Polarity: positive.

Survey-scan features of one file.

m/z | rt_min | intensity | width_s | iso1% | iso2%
562.530 | 17.20 | 4.3e1 | 5 | - | -
645.620 | 17.20 | 4.0e1 | 7 | - | -
643.594 | 17.20 | 2.9e1 | 8 | - | -
627.570 | 17.20 | 2.5e1 | 4 | - | -
158.971 | 17.20 | 2.4e1 | 3 | - | -
582.588 | 17.21 | 5.5e1 | 8 | 53 | -
635.635 | 17.21 | 4.3e1 | 9 | - | -
595.588 | 17.21 | 4.0e1 | 3 | - | -
182.194 | 17.21 | 3.7e1 | 9 | - | -
378.355 | 17.21 | 1.3e1 | 4 | - | -
147.933 | 17.21 | 1.3e1 | 2 | - | -
670.615 | 17.22 | 3.4e1 | 11 | - | -
629.588 | 17.22 | 3.2e1 | 4 | - | -
539.542 | 17.22 | 3.2e1 | 7 | - | -
355.292 | 17.22 | 2.5e1 | 3 | - | -
508.483 | 17.22 | 2.5e1 | 4 | - | -
523.493 | 17.22 | 2.2e1 | 7 | - | -
486.274 | 17.22 | 1.5e1 | 6 | - | -
634.613 | 17.23 | 6.2e1 | 4 | - | -
690.687 | 17.23 | 4.0e1 | 3 | - | -
568.582 | 17.23 | 5.1e1 | 15 | - | -
182.196 | 17.23 | 3.8e1 | 4 | - | -
522.506 | 17.23 | 3.2e1 | 9 | - | -
419.328 | 17.23 | 3.0e1 | 4 | - | -
693.729 | 17.23 | 1.7e1 | 4 | - | -
581.588 | 17.24 | 3.8e1 | 6 | - | -
649.652 | 17.24 | 3.8e1 | 4 | - | -
704.700 | 17.24 | 3.6e1 | 4 | - | -
642.610 | 17.24 | 2.8e1 | 3 | - | -
532.479 | 17.24 | 2.6e1 | 3 | - | -
656.625 | 17.24 | 2.4e1 | 5 | - | -
102.095 | 17.24 | 2.3e1 | 5 | - | -
124.090 | 17.24 | 1.5e1 | 6 | - | -
488.385 | 17.24 | 1.4e1 | 5 | - | -
618.598 | 17.25 | 6.0e1 | 9 | - | -
590.569 | 17.25 | 5.5e1 | 13 | - | -
593.581 | 17.25 | 5.2e1 | 19 | - | -
696.665 | 17.25 | 2.9e1 | 4 | - | -
486.508 | 17.25 | 1.2e1 | 6 | - | -
111.023 | 17.25 | 1.1e1 | 4 | - | -
